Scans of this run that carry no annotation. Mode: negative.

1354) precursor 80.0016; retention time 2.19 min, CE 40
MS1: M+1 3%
m/z | intensidad
----- | -----
65.885 | 2
80.002 | 100

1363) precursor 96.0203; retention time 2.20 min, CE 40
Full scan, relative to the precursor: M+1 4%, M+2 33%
m/z | intensidad
----- | -----
55.572 | 2
56.973 | 2
77.970 | 3
89.315 | 2
89.696 | 2
93.224 | 2
96.020 | 100

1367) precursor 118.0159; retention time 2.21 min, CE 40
m/z | intensidad
----- | -----
61.988 | 4
66.010 | 9
70.994 | 4
74.025 | 6
90.010 | 33
100.926 | 26
118.016 | 100

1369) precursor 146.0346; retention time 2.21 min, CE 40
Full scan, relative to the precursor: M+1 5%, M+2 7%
m/z | intensidad
----- | -----
61.988 | 100
66.010 | 76
92.013 | 8
118.016 | 19
119.024 | 18
146.037 | 65

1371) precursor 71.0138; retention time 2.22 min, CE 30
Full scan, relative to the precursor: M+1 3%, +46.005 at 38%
m/z | intensidad
----- | -----
52.035 | 4
71.014 | 100

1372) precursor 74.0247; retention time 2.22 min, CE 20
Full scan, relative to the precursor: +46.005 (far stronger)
m/z | intensidad
----- | -----
52.990 | 5
66.266 | 4
68.922 | 5
74.025 | 100

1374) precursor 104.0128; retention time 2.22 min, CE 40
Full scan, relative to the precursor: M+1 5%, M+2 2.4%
m/z | intensidad
----- | -----
76.787 | 5
85.693 | 5
97.451 | 4
97.804 | 5
104.013 | 100

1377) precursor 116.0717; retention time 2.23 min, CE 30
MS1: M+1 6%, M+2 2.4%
m/z | intensidad
----- | -----
99.926 | 28
116.072 | 100

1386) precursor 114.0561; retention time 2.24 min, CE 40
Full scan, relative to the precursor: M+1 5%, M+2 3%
m/z | intensidad
----- | -----
58.294 | 11
65.452 | 10
91.551 | 10
106.923 | 11
114.056 | 100

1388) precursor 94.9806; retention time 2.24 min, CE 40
m/z | intensidad
----- | -----
76.970 | 81
94.981 | 100

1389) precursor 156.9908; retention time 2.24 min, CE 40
m/z | intensidad
----- | -----
59.014 | 100
60.089 | 4
112.923 | 13
114.934 | 18

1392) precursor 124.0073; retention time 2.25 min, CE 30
m/z | intensidad
----- | -----
51.945 | 10
70.876 | 10
79.958 | 32
124.007 | 100

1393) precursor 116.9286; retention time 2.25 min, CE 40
m/z | intensidad
----- | -----
55.043 | 10
66.010 | 28
74.025 | 24
90.010 | 100
100.926 | 83

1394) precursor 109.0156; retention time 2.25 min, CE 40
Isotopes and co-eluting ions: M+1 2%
m/z | intensidad
----- | -----
66.009 | 8
109.016 | 100

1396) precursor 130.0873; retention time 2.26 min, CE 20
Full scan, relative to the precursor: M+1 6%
m/z | intensidad
----- | -----
130.054 | 1
130.062 | 1
130.087 | 100
130.113 | 1
130.127 | 1

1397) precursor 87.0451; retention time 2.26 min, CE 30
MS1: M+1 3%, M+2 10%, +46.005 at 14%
m/z | intensidad
----- | -----
50.482 | 32
52.999 | 38
54.806 | 33
82.168 | 35
87.045 | 100

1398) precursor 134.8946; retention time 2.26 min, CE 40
m/z | intensidad
----- | -----
66.010 | 9
92.025 | 2
93.021 | 5
99.926 | 5
108.032 | 4
134.895 | 100

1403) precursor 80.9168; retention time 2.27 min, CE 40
m/z | intensidad
----- | -----
54.361 | 5
56.590 | 5
57.347 | 6
65.640 | 6
66.523 | 5
80.917 | 100

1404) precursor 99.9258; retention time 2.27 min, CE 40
m/z | intensidad
----- | -----
65.187 | 9
99.926 | 100

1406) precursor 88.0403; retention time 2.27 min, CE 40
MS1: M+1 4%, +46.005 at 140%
m/z | intensidad
----- | -----
55.987 | 5
58.600 | 5
72.204 | 6
88.040 | 100

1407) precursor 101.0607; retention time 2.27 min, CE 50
m/z | intensidad
----- | -----
59.014 | 32
101.061 | 100

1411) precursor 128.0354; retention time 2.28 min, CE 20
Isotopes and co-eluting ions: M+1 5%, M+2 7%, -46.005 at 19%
m/z | intensidad
----- | -----
57.066 | 2
128.035 | 100

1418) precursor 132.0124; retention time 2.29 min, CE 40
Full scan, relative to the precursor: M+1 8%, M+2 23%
m/z | intensidad
----- | -----
85.036 | 61
132.012 | 100

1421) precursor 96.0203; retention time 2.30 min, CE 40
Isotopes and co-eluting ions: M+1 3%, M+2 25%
m/z | intensidad
----- | -----
53.820 | 10
96.020 | 100

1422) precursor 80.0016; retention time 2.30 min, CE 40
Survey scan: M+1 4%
m/z | intensidad
----- | -----
67.083 | 2
80.002 | 100

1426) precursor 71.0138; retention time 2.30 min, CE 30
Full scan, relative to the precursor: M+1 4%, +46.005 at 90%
m/z | intensidad
----- | -----
71.014 | 100

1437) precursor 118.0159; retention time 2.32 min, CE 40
m/z | intensidad
----- | -----
66.010 | 6
74.025 | 5
90.010 | 38
100.926 | 33
118.016 | 100

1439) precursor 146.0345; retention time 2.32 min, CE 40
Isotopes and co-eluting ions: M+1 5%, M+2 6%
m/z | intensidad
----- | -----
61.988 | 45
66.010 | 100
92.013 | 11
103.075 | 6
118.016 | 29
119.024 | 30
146.036 | 79

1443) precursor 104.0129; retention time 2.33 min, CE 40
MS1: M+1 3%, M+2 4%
m/z | intensidad
----- | -----
53.654 | 5
69.338 | 4
99.170 | 5
104.013 | 100

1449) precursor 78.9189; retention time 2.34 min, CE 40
m/z | intensidad
----- | -----
78.919 | 100
78.959 | 8
79.018 | 51

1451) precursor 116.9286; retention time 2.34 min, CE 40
m/z | intensidad
----- | -----
74.025 | 20
90.010 | 40
100.926 | 100
107.011 | 13
111.992 | 14

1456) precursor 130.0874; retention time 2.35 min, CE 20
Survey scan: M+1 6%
m/z | intensidad
----- | -----
130.054 | 1
130.062 | 1
130.087 | 100
130.127 | 1

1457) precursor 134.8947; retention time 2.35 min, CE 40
m/z | intensidad
----- | -----
65.014 | 1
66.010 | 9
92.025 | 2
93.021 | 4
99.926 | 5
108.032 | 5
134.895 | 100

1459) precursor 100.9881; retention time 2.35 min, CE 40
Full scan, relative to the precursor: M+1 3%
m/z | intensidad
----- | -----
56.998 | 100

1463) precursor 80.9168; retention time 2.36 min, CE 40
m/z | intensidad
----- | -----
80.917 | 100
81.005 | 7

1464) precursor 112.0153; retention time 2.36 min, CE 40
m/z | intensidad
----- | -----
68.002 | 41
112.015 | 100

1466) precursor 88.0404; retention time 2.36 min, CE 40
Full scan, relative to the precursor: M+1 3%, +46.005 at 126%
m/z | intensidad
----- | -----
66.386 | 5
82.968 | 5
88.040 | 100

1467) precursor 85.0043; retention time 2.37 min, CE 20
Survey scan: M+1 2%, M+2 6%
m/z | intensidad
----- | -----
54.084 | 100
60.129 | 82
63.077 | 86

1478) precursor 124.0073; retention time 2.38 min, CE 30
m/z | intensidad
----- | -----
67.977 | 16
79.958 | 38
99.015 | 15
124.007 | 100

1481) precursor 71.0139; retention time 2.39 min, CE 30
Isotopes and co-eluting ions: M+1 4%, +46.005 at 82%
m/z | intensidad
----- | -----
56.000 | 6
71.014 | 100

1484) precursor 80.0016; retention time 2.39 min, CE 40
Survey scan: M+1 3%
m/z | intensidad
----- | -----
74.859 | 3
80.002 | 100

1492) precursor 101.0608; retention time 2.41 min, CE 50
m/z | intensidad
----- | -----
100.926 | 34
100.946 | 100
101.024 | 33
101.061 | 79

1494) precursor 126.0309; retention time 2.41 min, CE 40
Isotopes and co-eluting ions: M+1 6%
m/z | intensidad
----- | -----
54.960 | 28
64.445 | 25
100.142 | 26
103.573 | 28
126.031 | 100

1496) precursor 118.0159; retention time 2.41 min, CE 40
m/z | intensidad
----- | -----
60.959 | 12
74.025 | 21
75.012 | 12
90.010 | 53
100.926 | 100
118.016 | 71

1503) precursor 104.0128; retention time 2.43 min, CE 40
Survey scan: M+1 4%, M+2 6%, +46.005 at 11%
m/z | intensidad
----- | -----
61.459 | 4
104.013 | 100

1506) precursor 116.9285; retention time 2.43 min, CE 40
m/z | intensidad
----- | -----
54.386 | 21
64.398 | 19
74.025 | 28
81.282 | 20
90.010 | 81
100.926 | 100

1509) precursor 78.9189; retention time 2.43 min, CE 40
m/z | intensidad
----- | -----
64.791 | 9
66.879 | 10
78.919 | 100

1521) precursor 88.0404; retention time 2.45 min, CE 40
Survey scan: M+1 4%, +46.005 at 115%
m/z | intensidad
----- | -----
88.040 | 100

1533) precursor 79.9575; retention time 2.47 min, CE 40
m/z | intensidad
----- | -----
56.609 | 4
59.509 | 3
61.327 | 3
67.011 | 3
79.957 | 100

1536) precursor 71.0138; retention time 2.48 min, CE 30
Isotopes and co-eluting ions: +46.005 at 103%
m/z | intensidad
----- | -----
54.452 | 6
71.014 | 100

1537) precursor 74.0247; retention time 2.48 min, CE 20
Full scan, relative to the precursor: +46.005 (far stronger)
m/z | intensidad
----- | -----
73.272 | 5
74.025 | 100

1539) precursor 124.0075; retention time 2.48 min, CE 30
m/z | intensidad
----- | -----
79.958 | 24
80.875 | 14
124.007 | 100

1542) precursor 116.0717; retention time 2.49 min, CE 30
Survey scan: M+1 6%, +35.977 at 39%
m/z | intensidad
----- | -----
99.926 | 18
116.072 | 100

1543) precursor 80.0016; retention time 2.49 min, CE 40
m/z | intensidad
----- | -----
58.841 | 3
72.607 | 2
80.002 | 100

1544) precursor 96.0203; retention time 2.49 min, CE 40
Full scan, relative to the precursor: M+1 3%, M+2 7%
m/z | intensidad
----- | -----
50.745 | 2
51.655 | 2
96.020 | 100

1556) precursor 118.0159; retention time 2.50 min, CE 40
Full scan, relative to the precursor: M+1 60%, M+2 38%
m/z | intensidad
----- | -----
74.025 | 26
90.010 | 43
100.918 | 14
100.926 | 78
118.016 | 100

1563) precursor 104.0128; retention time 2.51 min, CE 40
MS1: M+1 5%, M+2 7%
m/z | intensidad
----- | -----
51.377 | 4
52.754 | 4
61.228 | 5
72.237 | 4
104.013 | 100

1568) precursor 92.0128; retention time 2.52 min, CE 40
m/z | intensidad
----- | -----
65.015 | 71
66.010 | 100
75.096 | 29

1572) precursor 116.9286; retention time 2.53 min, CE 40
m/z | intensidad
----- | -----
66.010 | 22
74.025 | 17
85.882 | 10
90.010 | 100
100.926 | 71

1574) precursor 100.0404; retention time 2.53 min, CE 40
m/z | intensidad
----- | -----
85.618 | 77
100.040 | 100

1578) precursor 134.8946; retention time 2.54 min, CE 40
m/z | intensidad
----- | -----
66.010 | 9
92.025 | 2
93.021 | 4
99.926 | 4
108.032 | 4
134.895 | 100

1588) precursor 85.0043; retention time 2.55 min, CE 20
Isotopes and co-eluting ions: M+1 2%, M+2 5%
m/z | intensidad
----- | -----
58.869 | 100

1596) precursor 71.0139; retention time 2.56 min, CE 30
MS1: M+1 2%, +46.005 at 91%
m/z | intensidad
----- | -----
60.390 | 9
71.014 | 100

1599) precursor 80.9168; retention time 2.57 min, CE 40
m/z | intensidad
----- | -----
56.195 | 4
80.917 | 100

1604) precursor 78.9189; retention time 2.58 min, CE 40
m/z | intensidad
----- | -----
51.276 | 6
52.997 | 5
67.953 | 5
78.919 | 100

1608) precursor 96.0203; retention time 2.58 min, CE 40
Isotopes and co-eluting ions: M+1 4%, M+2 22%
m/z | intensidad
----- | -----
64.467 | 2
76.714 | 3
80.974 | 3
93.279 | 3
96.020 | 100

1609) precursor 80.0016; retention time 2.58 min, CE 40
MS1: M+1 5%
m/z | intensidad
----- | -----
52.924 | 2
72.346 | 2
80.002 | 100

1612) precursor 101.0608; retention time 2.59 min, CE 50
m/z | intensidad
----- | -----
57.035 | 38
101.061 | 100

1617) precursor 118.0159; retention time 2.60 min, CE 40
m/z | intensidad
----- | -----
66.010 | 5
74.025 | 7
81.961 | 3
90.010 | 25
100.926 | 19
118.016 | 100

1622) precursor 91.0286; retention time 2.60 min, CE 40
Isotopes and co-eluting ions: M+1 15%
m/z | intensidad
----- | -----
90.924 | 3
90.933 | 2
91.029 | 100
91.050 | 3

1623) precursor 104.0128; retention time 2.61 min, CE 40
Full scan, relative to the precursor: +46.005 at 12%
m/z | intensidad
----- | -----
59.014 | 45
60.017 | 45
77.997 | 5
104.013 | 100

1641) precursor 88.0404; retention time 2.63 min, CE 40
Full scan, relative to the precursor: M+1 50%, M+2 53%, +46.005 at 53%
m/z | intensidad
----- | -----
59.918 | 4
71.014 | 28
83.983 | 4
88.040 | 100

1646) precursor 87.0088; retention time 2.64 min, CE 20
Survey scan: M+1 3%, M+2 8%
m/z | intensidad
----- | -----
59.014 | 2
87.009 | 100

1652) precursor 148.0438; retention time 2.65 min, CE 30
m/z | intensidad
----- | -----
103.446 | 89
113.573 | 100
126.310 | 85
139.430 | 88

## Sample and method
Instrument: Thermo Orbitrap Exploris 120
Run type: pooled QC
Run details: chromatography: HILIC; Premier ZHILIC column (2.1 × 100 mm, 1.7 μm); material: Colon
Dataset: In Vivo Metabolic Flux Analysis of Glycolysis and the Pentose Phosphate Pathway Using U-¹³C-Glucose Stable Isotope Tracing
